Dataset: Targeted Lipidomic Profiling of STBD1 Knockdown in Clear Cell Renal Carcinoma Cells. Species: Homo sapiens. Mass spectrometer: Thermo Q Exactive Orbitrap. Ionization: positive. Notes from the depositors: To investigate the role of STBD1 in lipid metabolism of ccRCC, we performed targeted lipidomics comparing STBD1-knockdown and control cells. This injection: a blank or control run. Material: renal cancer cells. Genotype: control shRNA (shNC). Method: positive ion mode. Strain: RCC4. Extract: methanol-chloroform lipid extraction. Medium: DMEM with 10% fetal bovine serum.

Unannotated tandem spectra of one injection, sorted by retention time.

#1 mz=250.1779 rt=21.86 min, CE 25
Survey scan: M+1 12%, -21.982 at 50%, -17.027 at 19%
{120.0940, 79}
{164.9306, 92}
{188.9293, 82}
{241.9877, 152}
{250.1781, 999}

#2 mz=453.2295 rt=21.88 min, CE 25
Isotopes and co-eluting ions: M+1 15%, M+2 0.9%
{102.1283, 999}
{316.8701, 80}
{409.9615, 34}

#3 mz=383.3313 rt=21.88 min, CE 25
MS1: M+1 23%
{97.4815, 140}
{147.6394, 61}
{164.4177, 66}
{225.3177, 60}
{228.1003, 79}
{383.3303, 999}

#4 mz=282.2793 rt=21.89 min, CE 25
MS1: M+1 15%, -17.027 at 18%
{77.9158, 315}
{83.0863, 309}
{97.1019, 378}
{105.9938, 288}
{282.2786, 999}

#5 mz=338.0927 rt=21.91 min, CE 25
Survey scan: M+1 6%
{83.0856, 84}
{88.1128, 999}
{171.9320, 86}
{304.1856, 85}

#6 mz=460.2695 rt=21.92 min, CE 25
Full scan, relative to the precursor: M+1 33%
{119.0857, 999}
{235.2165, 511}
{242.8144, 447}
{299.1846, 440}
{318.2697, 422}
{343.8280, 369}

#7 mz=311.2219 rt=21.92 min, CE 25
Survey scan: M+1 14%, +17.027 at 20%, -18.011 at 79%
{84.1645, 475}
{93.7180, 448}
{97.4831, 999}
{274.3254, 529}

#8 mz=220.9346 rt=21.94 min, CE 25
{90.9773, 999}
{92.0692, 129}

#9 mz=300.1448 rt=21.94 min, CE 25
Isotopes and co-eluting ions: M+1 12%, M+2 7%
{122.9242, 54}
{139.0192, 57}
{300.1443, 999}

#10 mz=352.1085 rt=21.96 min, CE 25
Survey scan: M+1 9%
{97.4842, 35}
{101.3148, 28}
{102.1283, 999}
{128.8844, 24}
{129.5511, 28}
{175.6249, 25}
{209.4517, 26}

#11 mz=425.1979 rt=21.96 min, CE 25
{88.1129, 999}
{90.9777, 409}
{220.9348, 585}
{237.9018, 360}
{288.9248, 379}
{371.3525, 364}

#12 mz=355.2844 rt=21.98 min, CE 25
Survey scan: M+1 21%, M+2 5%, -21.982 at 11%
{179.9500, 374}
{196.2184, 393}
{214.3518, 359}
{281.6271, 314}
{355.2812, 999}

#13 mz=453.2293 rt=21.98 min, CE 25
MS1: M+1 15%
{102.1283, 999}
{137.0033, 27}
{154.9579, 36}
{316.8696, 75}

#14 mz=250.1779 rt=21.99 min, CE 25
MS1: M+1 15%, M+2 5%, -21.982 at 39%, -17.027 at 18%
{104.8795, 81}
{193.9954, 87}
{209.1535, 87}
{241.9875, 100}
{250.1780, 999}

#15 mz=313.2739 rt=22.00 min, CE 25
{84.0402, 411}
{163.0141, 369}
{186.9127, 432}
{244.8692, 583}
{300.3360, 445}
{313.2728, 999}

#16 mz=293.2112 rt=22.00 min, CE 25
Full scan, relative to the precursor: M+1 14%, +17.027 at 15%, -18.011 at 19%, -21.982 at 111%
{86.7108, 492}
{90.4598, 527}
{97.4813, 778}
{214.8130, 453}
{293.2086, 999}

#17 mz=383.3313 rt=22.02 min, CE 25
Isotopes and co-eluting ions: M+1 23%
{81.0706, 140}
{97.4831, 114}
{101.3986, 98}
{105.5904, 85}
{125.2496, 80}
{146.0845, 98}
{162.6027, 80}
{272.6375, 85}
{383.3298, 999}

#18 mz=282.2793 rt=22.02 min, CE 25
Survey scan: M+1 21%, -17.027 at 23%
{97.4810, 421}
{108.4943, 255}
{116.4796, 248}
{178.4164, 246}
{282.2788, 999}

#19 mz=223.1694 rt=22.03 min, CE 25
{81.0700, 387}
{164.9304, 999}
{223.1688, 786}

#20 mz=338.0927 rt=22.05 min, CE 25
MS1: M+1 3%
{88.1128, 999}
{152.8219, 71}
{225.7845, 77}
{266.2699, 83}
{287.9620, 81}

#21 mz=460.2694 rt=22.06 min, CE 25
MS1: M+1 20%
{78.1398, 240}
{81.4259, 221}
{97.4824, 258}
{106.4045, 263}
{110.5408, 209}
{116.2107, 210}
{119.0858, 999}
{120.9856, 230}
{272.3496, 201}

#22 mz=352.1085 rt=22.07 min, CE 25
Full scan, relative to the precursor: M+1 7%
{102.1283, 999}
{133.1073, 25}
{219.8166, 27}
{287.3274, 27}

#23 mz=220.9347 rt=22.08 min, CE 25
{90.9772, 999}
{97.4817, 173}
{98.1383, 86}
{120.8837, 102}
{174.8019, 92}

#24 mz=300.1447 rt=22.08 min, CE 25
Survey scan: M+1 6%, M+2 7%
{90.6541, 54}
{164.7395, 59}
{237.8013, 55}
{242.1677, 63}
{300.1452, 999}

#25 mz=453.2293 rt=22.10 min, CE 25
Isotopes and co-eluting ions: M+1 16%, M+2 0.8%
{95.1093, 26}
{102.1283, 999}
{266.8929, 27}
{281.1754, 28}
{316.8684, 34}

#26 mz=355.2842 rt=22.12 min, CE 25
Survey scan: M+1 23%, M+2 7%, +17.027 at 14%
{81.0707, 619}
{109.0651, 614}
{208.8554, 603}
{355.2819, 999}

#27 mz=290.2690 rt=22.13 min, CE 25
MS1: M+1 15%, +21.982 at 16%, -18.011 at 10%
{87.8806, 54}
{101.0527, 51}
{122.0815, 61}
{201.9671, 58}
{242.2472, 134}
{290.2683, 999}

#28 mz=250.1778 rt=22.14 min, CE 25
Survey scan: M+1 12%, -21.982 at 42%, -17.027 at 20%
{164.9303, 87}
{232.1744, 73}
{241.9881, 138}
{250.1785, 999}

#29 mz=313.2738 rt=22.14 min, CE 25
{79.7626, 590}
{111.5594, 579}
{230.8111, 631}
{313.2726, 999}

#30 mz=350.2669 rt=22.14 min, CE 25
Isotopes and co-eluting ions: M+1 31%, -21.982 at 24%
{90.9774, 515}
{304.2611, 999}
{330.0002, 391}
{350.2648, 968}

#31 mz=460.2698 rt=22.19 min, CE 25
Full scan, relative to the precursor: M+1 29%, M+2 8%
{119.0861, 999}
{119.8561, 231}
{346.2412, 263}
{352.9879, 290}

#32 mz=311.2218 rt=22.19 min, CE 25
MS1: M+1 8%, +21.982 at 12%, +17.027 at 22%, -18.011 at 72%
{97.4841, 999}
{103.7770, 510}
{124.5231, 545}
{209.8806, 566}
{293.2121, 741}

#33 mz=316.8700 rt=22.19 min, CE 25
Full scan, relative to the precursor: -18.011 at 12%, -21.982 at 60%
{85.9841, 74}
{122.8464, 76}
{238.8970, 119}
{248.8825, 179}
{266.8931, 999}
{316.8718, 124}

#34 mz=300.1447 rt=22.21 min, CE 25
{121.9498, 65}
{125.8697, 57}
{250.9162, 61}
{300.1450, 999}

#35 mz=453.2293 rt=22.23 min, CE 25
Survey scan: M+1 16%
{102.1283, 999}
{310.8054, 29}
{316.8712, 78}

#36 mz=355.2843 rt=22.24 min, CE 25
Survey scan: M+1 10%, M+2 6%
{85.4561, 353}
{97.4821, 561}
{151.2438, 358}
{248.0156, 350}
{355.2832, 999}

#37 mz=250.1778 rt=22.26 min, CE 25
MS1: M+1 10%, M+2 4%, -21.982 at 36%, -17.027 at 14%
{156.9993, 85}
{250.1782, 999}

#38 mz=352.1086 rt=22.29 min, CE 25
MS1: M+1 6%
{76.4493, 71}
{88.9319, 60}
{97.4781, 70}
{97.4836, 110}
{102.1284, 999}
{193.6937, 68}
{207.6768, 69}

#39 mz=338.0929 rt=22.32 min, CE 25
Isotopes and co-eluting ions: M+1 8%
{88.1128, 999}
{95.9136, 101}
{233.2617, 109}
{266.2039, 95}
{278.7188, 98}
{310.8993, 97}

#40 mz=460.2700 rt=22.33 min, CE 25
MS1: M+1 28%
{119.0858, 999}
{135.0804, 337}
{224.7889, 335}
{403.7524, 327}

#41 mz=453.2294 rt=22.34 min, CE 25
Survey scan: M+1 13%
{77.9500, 30}
{102.1283, 999}
{106.0880, 26}
{163.0655, 29}
{315.7801, 32}
{316.8704, 41}
{392.2058, 33}
{417.8703, 35}

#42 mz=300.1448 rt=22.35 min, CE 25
{75.2368, 61}
{76.3969, 62}
{79.2612, 76}
{80.9484, 59}
{96.6702, 66}
{97.4807, 127}
{164.6068, 68}
{186.5021, 62}
{222.0615, 75}
{261.6617, 83}
{300.1443, 999}

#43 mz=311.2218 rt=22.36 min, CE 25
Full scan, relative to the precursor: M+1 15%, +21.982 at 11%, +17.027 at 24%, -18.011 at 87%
{97.4794, 999}
{100.4123, 515}
{120.1625, 486}
{137.0597, 492}
{212.7353, 501}

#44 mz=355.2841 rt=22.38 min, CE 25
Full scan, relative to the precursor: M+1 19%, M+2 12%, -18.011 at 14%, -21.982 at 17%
{84.0431, 408}
{213.0059, 427}
{332.9152, 448}
{355.2829, 999}

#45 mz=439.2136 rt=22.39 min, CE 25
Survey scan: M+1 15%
{88.1129, 316}
{96.9842, 66}
{102.1282, 999}
{436.1840, 76}

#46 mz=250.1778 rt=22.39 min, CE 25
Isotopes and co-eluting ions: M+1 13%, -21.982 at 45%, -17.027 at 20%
{85.9192, 78}
{104.9219, 81}
{228.0506, 104}
{250.1783, 999}

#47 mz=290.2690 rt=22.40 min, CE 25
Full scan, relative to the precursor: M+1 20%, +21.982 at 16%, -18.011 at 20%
{130.8934, 60}
{242.2485, 88}
{290.2682, 999}

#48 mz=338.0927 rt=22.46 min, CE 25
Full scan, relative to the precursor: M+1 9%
{88.1127, 999}
{89.0682, 55}
{186.0726, 63}

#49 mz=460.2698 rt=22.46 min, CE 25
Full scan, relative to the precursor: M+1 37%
{119.0858, 999}
{169.7978, 281}
{236.2545, 238}
{294.7347, 252}

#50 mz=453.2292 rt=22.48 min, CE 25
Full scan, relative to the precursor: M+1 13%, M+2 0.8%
{102.1283, 999}
{107.9101, 22}
{252.9058, 28}
{316.8702, 48}

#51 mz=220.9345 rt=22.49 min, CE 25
{90.9773, 999}
{97.4837, 84}
{132.5941, 58}
{159.2535, 58}
{177.1824, 60}

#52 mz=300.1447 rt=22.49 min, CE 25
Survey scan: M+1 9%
{79.4003, 51}
{84.9923, 46}
{97.4801, 122}
{97.4855, 100}
{300.1446, 999}

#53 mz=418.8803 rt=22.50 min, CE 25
{77.7355, 782}
{90.9775, 999}
{147.7633, 829}
{282.9062, 893}

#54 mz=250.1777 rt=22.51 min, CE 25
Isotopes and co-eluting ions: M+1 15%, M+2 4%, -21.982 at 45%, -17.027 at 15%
{113.0152, 90}
{164.9300, 73}
{203.2230, 81}
{232.2080, 95}
{241.9880, 104}
{250.1786, 999}

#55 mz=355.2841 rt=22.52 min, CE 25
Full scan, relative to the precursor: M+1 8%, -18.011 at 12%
{81.0706, 330}
{88.0531, 369}
{130.9319, 371}
{256.7747, 388}
{332.9215, 457}
{355.2823, 999}

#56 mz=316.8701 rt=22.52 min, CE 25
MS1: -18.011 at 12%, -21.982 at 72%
{139.8430, 92}
{248.8827, 129}
{266.8929, 999}
{316.8706, 160}

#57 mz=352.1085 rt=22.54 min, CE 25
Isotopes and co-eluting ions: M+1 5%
{102.1283, 999}
{171.9485, 56}
{216.9197, 59}
{315.3617, 60}

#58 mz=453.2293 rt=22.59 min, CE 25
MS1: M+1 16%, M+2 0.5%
{102.1283, 999}
{194.0094, 20}
{230.1364, 24}
{316.8695, 44}
{354.3320, 25}

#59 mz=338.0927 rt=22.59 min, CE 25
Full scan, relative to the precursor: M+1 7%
{85.0451, 114}
{88.1128, 999}
{97.4793, 176}
{97.4852, 220}
{162.5854, 147}
{186.7604, 108}
{199.6740, 114}
{261.4185, 150}

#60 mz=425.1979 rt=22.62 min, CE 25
{88.1128, 999}
{90.9771, 591}
{220.9350, 816}
{223.1491, 243}
{228.1935, 243}
{288.9220, 425}
{363.0454, 248}
{407.0254, 263}

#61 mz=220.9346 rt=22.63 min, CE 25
{90.9772, 999}
{97.4839, 214}
{123.2726, 107}

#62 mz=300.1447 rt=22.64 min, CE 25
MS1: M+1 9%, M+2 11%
{97.4813, 127}
{150.4177, 57}
{300.1443, 999}

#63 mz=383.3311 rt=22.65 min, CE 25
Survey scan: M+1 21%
{77.2468, 53}
{82.6069, 72}
{83.7345, 71}
{97.4813, 106}
{127.7195, 60}
{140.5159, 66}
{226.6640, 71}
{383.3300, 999}

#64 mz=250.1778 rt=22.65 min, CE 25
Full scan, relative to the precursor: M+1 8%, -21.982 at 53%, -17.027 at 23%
{138.8886, 77}
{187.8552, 87}
{241.9877, 162}
{250.1781, 999}

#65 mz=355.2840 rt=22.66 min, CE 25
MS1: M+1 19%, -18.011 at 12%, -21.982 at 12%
{84.9918, 257}
{93.9779, 250}
{262.0468, 344}
{321.8074, 287}
{332.9192, 319}
{355.2831, 999}

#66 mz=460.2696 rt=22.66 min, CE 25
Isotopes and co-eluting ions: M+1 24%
{97.4807, 999}
{112.6348, 595}
{119.0857, 734}
{159.3853, 545}
{164.6814, 567}
{216.4493, 480}
{287.7080, 461}
{288.1302, 505}
{348.6382, 457}

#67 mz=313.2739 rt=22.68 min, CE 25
{186.9125, 497}
{260.9002, 404}
{290.0415, 474}
{313.2731, 999}

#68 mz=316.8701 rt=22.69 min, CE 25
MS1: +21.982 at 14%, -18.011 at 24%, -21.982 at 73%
{84.7483, 82}
{104.3146, 73}
{117.3463, 67}
{221.7244, 70}
{248.8827, 249}
{266.8926, 999}
{270.4767, 69}

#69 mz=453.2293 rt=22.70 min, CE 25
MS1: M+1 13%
{78.9791, 21}
{102.1282, 999}
{119.9232, 23}
{215.1815, 25}
{316.8707, 60}

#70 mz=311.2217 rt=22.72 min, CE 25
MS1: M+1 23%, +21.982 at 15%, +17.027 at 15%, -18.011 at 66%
{123.8889, 999}
{184.9752, 866}
{258.9678, 964}
{271.2968, 974}

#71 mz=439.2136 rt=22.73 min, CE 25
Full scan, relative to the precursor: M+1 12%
{88.1126, 539}
{97.4818, 143}
{102.1282, 999}

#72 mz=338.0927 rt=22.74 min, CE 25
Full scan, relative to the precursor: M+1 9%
{88.1127, 999}
{88.9327, 65}
{164.8613, 65}
{249.1890, 65}
{276.3197, 61}

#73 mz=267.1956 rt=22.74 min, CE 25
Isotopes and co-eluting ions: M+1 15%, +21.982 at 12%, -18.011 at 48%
{164.9308, 696}
{238.8971, 808}
{249.1859, 877}
{267.1948, 999}

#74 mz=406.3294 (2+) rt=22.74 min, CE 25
{76.0807, 214}
{81.7587, 257}
{85.9674, 207}
{88.9293, 232}
{97.4831, 526}
{156.4808, 238}
{228.8753, 214}
{242.7055, 259}
{260.8266, 290}
{360.3244, 999}
{406.3307, 896}
{488.5482, 243}
{503.2645, 260}

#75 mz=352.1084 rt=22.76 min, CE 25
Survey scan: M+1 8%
{102.1283, 999}
{141.9445, 77}
{145.8190, 74}
{263.7338, 75}

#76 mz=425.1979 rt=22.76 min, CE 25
{78.0508, 248}
{88.1128, 999}
{90.9770, 513}
{150.8708, 305}
{177.2037, 323}
{220.9346, 671}
{290.8839, 306}
{313.2461, 274}
{331.3612, 313}

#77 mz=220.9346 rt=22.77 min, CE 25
{88.9180, 78}
{90.9773, 999}
{97.4827, 179}
{137.3382, 86}
{165.1286, 87}

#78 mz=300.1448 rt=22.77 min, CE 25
{87.1379, 57}
{90.7465, 49}
{93.2013, 60}
{97.4835, 229}
{100.6348, 59}
{112.6553, 61}
{135.2009, 56}
{172.9290, 68}
{265.2169, 62}
{283.4373, 57}
{300.1442, 999}

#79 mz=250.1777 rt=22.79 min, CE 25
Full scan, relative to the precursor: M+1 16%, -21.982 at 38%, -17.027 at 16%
{113.9520, 75}
{127.0025, 71}
{241.9872, 87}
{250.1784, 999}

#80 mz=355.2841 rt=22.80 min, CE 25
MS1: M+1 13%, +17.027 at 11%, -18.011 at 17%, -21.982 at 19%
{107.8889, 271}
{164.9924, 269}
{332.9164, 377}
{355.2833, 999}

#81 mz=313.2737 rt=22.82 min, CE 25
{131.8387, 730}
{186.9118, 854}
{198.2283, 801}
{313.2733, 999}

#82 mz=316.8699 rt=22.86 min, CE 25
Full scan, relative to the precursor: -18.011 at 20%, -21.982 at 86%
{77.9530, 91}
{151.8820, 86}
{238.8970, 117}
{248.8815, 190}
{256.0493, 108}
{266.8930, 999}
{316.8708, 108}

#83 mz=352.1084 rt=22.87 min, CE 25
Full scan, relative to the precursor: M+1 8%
{87.8846, 62}
{102.1283, 999}
{265.7178, 55}

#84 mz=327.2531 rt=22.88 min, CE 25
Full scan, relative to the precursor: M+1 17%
{89.0605, 697}
{92.8569, 331}
{95.0860, 458}
{109.1015, 399}
{127.1121, 409}
{271.2290, 475}
{327.2518, 999}

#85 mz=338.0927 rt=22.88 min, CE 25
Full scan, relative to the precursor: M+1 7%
{88.1128, 999}
{125.9356, 63}
{321.3136, 80}

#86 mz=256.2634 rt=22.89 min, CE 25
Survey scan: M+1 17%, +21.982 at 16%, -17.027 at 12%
{75.0378, 67}
{256.2634, 999}

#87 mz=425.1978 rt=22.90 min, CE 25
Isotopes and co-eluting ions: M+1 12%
{88.1127, 999}
{90.9772, 454}
{154.0459, 261}
{220.9345, 639}
{222.7764, 219}
{288.9225, 363}
{300.8906, 224}

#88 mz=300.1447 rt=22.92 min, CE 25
{75.0495, 70}
{89.0601, 61}
{123.9752, 55}
{126.0899, 57}
{170.9429, 73}
{300.1441, 999}

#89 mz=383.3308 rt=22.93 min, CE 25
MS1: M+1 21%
{97.4783, 95}
{97.4843, 107}
{105.7752, 80}
{108.5532, 58}
{119.8211, 62}
{131.6207, 75}
{201.6217, 74}
{227.6851, 73}
{250.7523, 80}
{383.3304, 999}

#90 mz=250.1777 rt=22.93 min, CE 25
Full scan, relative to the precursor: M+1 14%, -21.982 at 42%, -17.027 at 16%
{115.9010, 98}
{121.1590, 84}
{182.1841, 77}
{241.9891, 121}
{250.1776, 999}

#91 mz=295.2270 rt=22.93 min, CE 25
{164.9208, 373}
{180.8434, 149}
{238.0887, 175}
{248.8820, 190}
{252.2485, 178}
{259.2038, 192}
{266.8929, 999}
{277.2163, 235}
{295.2271, 188}
